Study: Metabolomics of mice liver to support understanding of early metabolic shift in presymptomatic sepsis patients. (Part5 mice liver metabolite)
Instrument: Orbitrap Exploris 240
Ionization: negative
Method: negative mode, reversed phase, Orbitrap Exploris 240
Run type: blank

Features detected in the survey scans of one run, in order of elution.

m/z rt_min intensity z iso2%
172.830 13.14 3.4e4 - -
340.203 13.14 3.3e4 - -
292.883 13.14 3.2e4 - -
100.953 13.14 2.9e4 - -
191.843 13.14 2.8e4 - -
402.851 13.14 2.7e4 - -
570.845 13.14 2.2e4 - -
305.870 13.15 3.7e4 - -
321.872 13.15 3.2e4 - -
214.880 13.15 2.9e4 - -
204.897 13.15 2.4e4 - -
318.798 13.16 4.4e4 - -
236.879 13.16 2.4e4 - -
231.871 13.17 3.9e4 - -
184.890 13.17 3.2e4 - -
372.901 13.17 3.1e4 - -
189.940 13.17 3.1e4 - -
535.807 13.17 2.6e4 - -
618.735 13.17 2.5e4 - -
130.939 13.17 2.4e4 - -
136.872 13.18 3.3e4 - -
193.839 13.18 3.3e4 - -
147.939 13.18 3.3e4 - -
407.879 13.18 2.9e4 - -
306.859 13.18 2.6e4 - -
178.949 13.18 2.3e4 - -
417.848 13.19 4.2e4 - -
300.953 13.19 3.1e4 - -
369.877 13.19 2.9e4 - -
186.934 13.20 3.3e4 - -
477.778 13.20 3.2e4 - -
250.884 13.21 4.2e4 - -
349.903 13.21 3.8e4 - -
309.857 13.22 4.8e4 - -
433.871 13.22 3.8e4 - -
191.937 13.22 3.6e4 - -
451.808 13.22 3.5e4 - -
178.904 13.22 3.4e4 - -
333.864 13.22 3.2e4 - -
238.859 13.22 3.0e4 - -
193.997 13.22 2.8e4 - -
524.775 13.24 5.3e4 - -
178.961 13.24 3.5e4 - -
464.803 13.24 3.1e4 - -
267.934 13.24 2.7e4 - -
388.889 13.24 2.6e4 - -
616.766 13.25 2.5e4 - -
235.827 13.25 2.3e4 - -
462.878 13.26 7.3e4 - -
159.887 13.26 3.7e4 - -
290.890 13.26 3.7e4 - -
790.694 13.26 3.5e4 - -
330.899 13.26 3.5e4 - -
256.868 13.26 3.3e4 - -
339.858 13.26 3.1e4 - -
257.906 13.26 2.9e4 - -
208.977 13.26 2.5e4 - -
199.887 13.27 3.9e4 - -
327.906 13.27 3.8e4 - -
276.896 13.27 3.8e4 - -
641.776 13.27 3.3e4 - -
355.849 13.28 3.5e4 - -
657.717 13.29 3.7e4 - -
325.906 13.29 3.7e4 - -
168.836 13.29 3.0e4 - -
153.949 13.29 2.9e4 - -
190.924 13.29 2.8e4 - -
348.839 13.29 2.6e4 - -
500.784 13.30 7.1e4 - -
550.799 13.30 5.9e4 - -
418.846 13.30 4.7e4 - -
597.790 13.30 4.6e4 - -
251.915 13.30 4.2e4 - -
201.867 13.30 4.0e4 - -
482.811 13.30 3.6e4 - -
199.851 13.30 3.4e4 - -
220.945 13.30 3.3e4 - -
466.796 13.30 2.7e4 - -
224.908 13.30 2.3e4 - -
860.677 13.30 2.2e4 - -
114.949 13.31 3.7e4 - -
669.750 13.31 3.4e4 - -
541.823 13.31 3.4e4 - -
306.908 13.31 3.3e4 - -
455.787 13.31 3.1e4 - -
535.807 13.31 3.1e4 - -
134.988 13.31 2.4e4 - -
209.928 13.31 2.3e4 - -
557.871 13.32 4.7e4 - -
522.775 13.32 3.4e4 - -
672.780 13.32 3.3e4 - -
324.908 13.32 2.4e4 - -
793.691 13.33 5.3e4 - -
754.740 13.33 5.2e4 - -
203.074 13.33 3.7e4 - -
146.884 13.33 3.5e4 - -
532.789 13.33 3.4e4 - -
191.946 13.33 3.2e4 - -
539.825 13.33 3.0e4 - -
200.859 13.35 9.5e4 - -
171.947 13.35 5.2e4 - -
312.836 13.35 5.1e4 - -
142.929 13.35 3.7e4 - -
165.894 13.35 3.5e4 - -
344.864 13.35 2.9e4 - -
321.872 13.35 2.6e4 - -
135.895 13.35 2.6e4 - -
507.876 13.36 3.9e4 - -
319.889 13.36 3.2e4 - -
414.851 13.36 3.1e4 - -
202.929 13.36 3.1e4 - -
385.163 13.36 3.0e4 - -
259.872 13.36 2.9e4 - -
397.138 13.36 2.9e4 - -
102.934 13.37 8.2e4 - -
191.932 13.37 4.3e4 - -
244.884 13.37 3.5e4 - -
117.000 13.37 2.9e4 - -
210.916 13.37 2.1e4 - -
342.825 13.38 3.6e4 - -
679.705 13.38 3.1e4 - -
257.906 13.38 2.5e4 - -
100.954 13.38 2.5e4 - -
193.997 13.38 2.3e4 - -
218.952 13.39 3.6e4 - -
224.909 13.39 3.5e4 - -
483.792 13.39 3.0e4 - -
212.921 13.40 6.3e4 - -
594.838 13.40 3.4e4 - -
204.974 13.40 3.4e4 - -
193.840 13.40 3.4e4 - -
236.920 13.40 3.1e4 - -
550.799 13.41 4.2e4 - -
306.925 13.41 3.4e4 - -
579.812 13.41 2.5e4 - -
327.831 13.42 4.6e4 - -
478.777 13.43 4.2e4 - -
172.894 13.43 3.8e4 - -
452.923 13.43 3.2e4 - -
128.871 13.43 3.1e4 - -
130.984 13.43 3.0e4 - -
276.896 13.43 3.0e4 - -
102.957 13.43 2.7e4 - -
147.942 13.44 4.2e4 - -
231.871 13.44 3.5e4 - -
134.875 13.44 3.0e4 - -
432.182 13.44 2.7e4 - -
464.164 13.45 4.2e4 - -
297.925 13.45 4.1e4 - -
174.952 13.45 3.8e4 - -
349.903 13.45 3.7e4 - -
544.819 13.45 3.4e4 - -
189.940 13.45 3.2e4 - -
146.943 13.45 2.7e4 - -
102.933 13.47 8.0e4 - -
294.880 13.47 3.5e4 - -
202.929 13.47 3.1e4 - -
582.881 13.47 3.0e4 - -
402.851 13.47 2.6e4 - -
619.767 13.48 4.9e4 - -
230.905 13.48 2.6e4 - -
417.849 13.48 2.6e4 - -
690.747 13.49 4.0e4 - -
166.994 13.49 3.5e4 - -
186.853 13.49 2.9e4 - -
167.923 13.49 2.7e4 - -
450.842 13.50 4.0e4 - -
134.988 13.50 3.0e4 - -
522.776 13.50 2.9e4 - -
602.766 13.50 2.7e4 - -
257.906 13.50 2.6e4 - -
187.873 13.50 2.3e4 - -
235.827 13.51 7.6e4 - -
201.866 13.51 4.6e4 - -
284.878 13.51 4.4e4 - -
624.805 13.51 3.5e4 - -
173.876 13.51 3.3e4 - -
237.959 13.51 3.2e4 - -
497.814 13.51 3.1e4 - -
433.872 13.51 2.8e4 - -
260.917 13.52 4.8e4 - -
312.836 13.52 4.6e4 - -
598.855 13.52 3.9e4 - -
199.851 13.52 3.5e4 - -
260.902 13.52 3.1e4 - -
165.894 13.52 3.1e4 - -
130.940 13.52 2.8e4 - -
197.939 13.52 2.7e4 - -
591.762 13.53 3.9e4 - -
538.801 13.53 3.8e4 - -
519.778 13.54 4.0e4 - -
369.878 13.54 3.9e4 - -
292.883 13.54 3.4e4 - -
482.811 13.54 3.4e4 - -
437.814 13.54 3.4e4 - -
327.906 13.54 3.2e4 - -
454.135 13.54 3.0e4 - -
407.879 13.54 2.9e4 - -
349.867 13.55 4.8e4 - -
101.981 13.55 3.7e4 - -
159.887 13.55 3.4e4 - -
394.817 13.55 2.6e4 - -
495.790 13.55 2.3e4 - -
597.790 13.57 3.6e4 - -
199.887 13.57 3.6e4 - -
287.939 13.57 3.2e4 - -
344.864 13.57 2.7e4 - -
181.907 13.58 4.0e4 - -
488.808 13.58 2.8e4 - -
233.890 13.59 4.5e4 - -
256.867 13.59 4.2e4 - -
355.850 13.59 3.5e4 - -
193.997 13.59 2.7e4 - -
333.864 13.59 2.7e4 - -
190.924 13.59 2.6e4 - -
602.765 13.59 2.3e4 - -
390.873 13.60 5.4e4 - -
474.781 13.60 3.2e4 - -
123.911 13.60 2.4e4 - -
159.947 13.60 2.4e4 - -
228.897 13.61 3.5e4 - -
172.830 13.61 3.4e4 - -
414.851 13.61 3.3e4 - -
348.839 13.61 3.0e4 - -
672.780 13.61 3.0e4 - -
722.793 13.61 2.3e4 - -
404.954 13.61 2.3e4 - -
304.915 13.62 5.1e4 - -
141.936 13.62 3.7e4 - -
330.899 13.62 3.5e4 - -
102.934 13.63 9.0e4 - -
212.921 13.63 5.6e4 - -
157.863 13.63 3.8e4 - -
186.934 13.63 3.7e4 - -
187.873 13.63 2.6e4 - -
518.831 13.63 2.5e4 - -
84.991 13.64 3.3e4 - -
369.877 13.64 3.2e4 - -
230.905 13.65 4.5e4 - -
114.949 13.65 3.7e4 - -
204.974 13.65 3.4e4 - -
132.960 13.65 3.4e4 - -
562.777 13.65 3.1e4 - -
455.786 13.65 3.1e4 - -
320.833 13.65 2.7e4 - -
184.890 13.65 2.7e4 - -
319.890 13.65 2.5e4 - -
155.897 13.66 4.6e4 - -
100.953 13.66 4.2e4 - -
203.074 13.66 4.0e4 - -
451.808 13.66 3.7e4 - -
224.908 13.66 3.2e4 - -
535.807 13.66 3.0e4 - -
174.926 13.68 5.9e4 - -
544.819 13.68 3.9e4 - -
165.894 13.69 4.7e4 - -
142.929 13.69 4.4e4 - -
201.867 13.69 4.4e4 - -
222.841 13.69 3.3e4 - -
385.163 13.69 3.2e4 - -
287.939 13.69 2.6e4 - -
367.877 13.70 3.9e4 - -
136.872 13.70 3.7e4 - -
579.811 13.70 3.3e4 - -
452.923 13.70 3.2e4 - -
86.947 13.70 3.1e4 - -
250.884 13.71 3.6e4 - -
450.842 13.71 3.1e4 - -
526.810 13.71 2.7e4 - -
147.942 13.72 3.5e4 - -
321.872 13.73 3.6e4 - -
172.894 13.74 3.2e4 - -
336.879 13.74 2.9e4 - -
134.875 13.74 2.9e4 - -
306.925 13.75 4.3e4 - -
256.920 13.75 3.2e4 - -
117.000 13.75 2.7e4 - -
148.939 13.75 2.2e4 - -
199.851 13.76 3.5e4 - -
290.890 13.76 3.3e4 - -
246.908 13.76 3.2e4 - -
195.855 13.76 3.1e4 - -
167.924 13.76 2.3e4 - -
500.784 13.77 5.1e4 - -
172.831 13.77 3.2e4 - -
203.074 13.77 3.2e4 - -
591.762 13.77 3.1e4 - -
452.923 13.77 3.1e4 - -
191.937 13.77 2.9e4 - -
209.929 13.77 2.6e4 - -
290.937 13.77 2.6e4 - -
679.705 13.79 2.9e4 - -
335.882 13.79 2.6e4 - -
474.781 13.80 3.5e4 - -
248.922 13.80 3.3e4 - -
224.909 13.80 3.3e4 - -
523.813 13.80 2.5e4 - -
451.808 13.81 4.0e4 - -
146.884 13.81 4.0e4 - -
191.946 13.81 3.0e4 - -
130.940 13.81 2.3e4 - -
191.932 13.82 6.0e4 - -
266.896 13.82 4.2e4 - -
187.098 13.82 3.8e4 - -
154.974 13.82 3.3e4 - -
407.879 13.82 3.0e4 - -
264.889 13.82 2.5e4 - -
187.889 13.83 3.9e4 - -
778.710 13.83 3.5e4 - -
209.919 13.83 3.2e4 - -
433.871 13.83 2.7e4 - -
178.949 13.83 2.6e4 - -
160.893 13.85 4.0e4 - -
199.887 13.85 3.7e4 - -
482.811 13.85 3.2e4 - -
325.907 13.85 3.1e4 - -
218.868 13.85 3.1e4 - -
414.851 13.85 2.8e4 - -
312.836 13.86 5.3e4 - -
142.929 13.86 4.8e4 - -
289.895 13.86 3.8e4 - -
186.113 13.86 3.3e4 - -
582.881 13.86 3.2e4 - -
138.899 13.86 3.2e4 - -
115.957 13.86 2.9e4 - -
189.940 13.86 2.7e4 - -
237.959 13.86 2.5e4 - -
184.890 13.87 4.0e4 - -
206.855 13.87 3.6e4 - -
159.887 13.87 3.6e4 - -
280.869 13.87 3.3e4 - -
398.886 13.87 3.3e4 - -
231.871 13.87 3.1e4 - -
355.849 13.87 2.9e4 - -
343.893 13.88 2.9e4 - -
402.851 13.88 2.5e4 - -
154.974 13.89 3.8e4 - -
495.791 13.89 2.8e4 - -
319.890 13.89 2.6e4 - -
860.678 13.91 3.8e4 - -
657.717 13.91 3.1e4 - -
190.924 13.91 3.1e4 - -
318.799 13.91 2.9e4 - -
388.890 13.91 2.5e4 - -
517.779 13.92 3.6e4 - -
147.939 13.92 3.4e4 - -
488.779 13.92 2.6e4 - -
478.777 13.93 4.6e4 - -
579.813 13.93 3.9e4 - -
278.890 13.94 4.5e4 - -
455.786 13.94 4.0e4 - -
306.925 13.94 3.4e4 - -
544.819 13.94 3.4e4 - -
611.717 13.94 3.0e4 - -
538.826 13.94 2.8e4 - -
250.900 13.94 2.8e4 - -
181.907 13.95 3.4e4 - -
538.801 13.95 3.1e4 - -
320.834 13.95 3.0e4 - -
333.865 13.95 2.9e4 - -
624.804 13.95 2.6e4 - -
171.947 13.96 4.1e4 - -
166.994 13.96 3.8e4 - -
468.816 13.96 3.4e4 - -
155.897 13.96 3.2e4 - -
369.877 13.96 2.6e4 - -
306.908 13.97 3.3e4 - -
218.868 13.97 3.2e4 - -
276.896 13.97 2.9e4 - -
219.845 13.98 5.5e4 - -
349.903 13.98 4.1e4 - -
324.835 13.98 4.0e4 - -
128.871 13.98 2.9e4 - -
257.906 13.98 2.8e4 - -
135.895 13.98 2.6e4 - -
191.936 13.98 2.5e4 - -
464.802 13.99 3.9e4 - -
173.876 13.99 3.1e4 - -
536.211 14.00 3.6e4 - -
790.694 14.00 3.5e4 - -
141.936 14.00 3.3e4 - -
488.808 14.00 2.5e4 - -
358.841 14.02 4.6e4 - -
284.878 14.02 4.4e4 - -
297.925 14.02 4.2e4 - -
260.902 14.02 3.8e4 - -
426.829 14.02 3.2e4 - -
398.887 14.02 2.9e4 - -
147.942 14.02 2.9e4 - -
189.940 14.02 2.5e4 - -
641.777 14.03 4.0e4 - -
325.907 14.03 3.9e4 - -
292.883 14.03 3.5e4 - -
187.889 14.03 3.4e4 - -
228.897 14.03 3.4e4 - -
208.977 14.03 3.4e4 - -
156.895 14.03 3.0e4 - -
191.946 14.03 2.7e4 - -
462.878 14.04 5.2e4 - -
209.919 14.04 3.5e4 - -
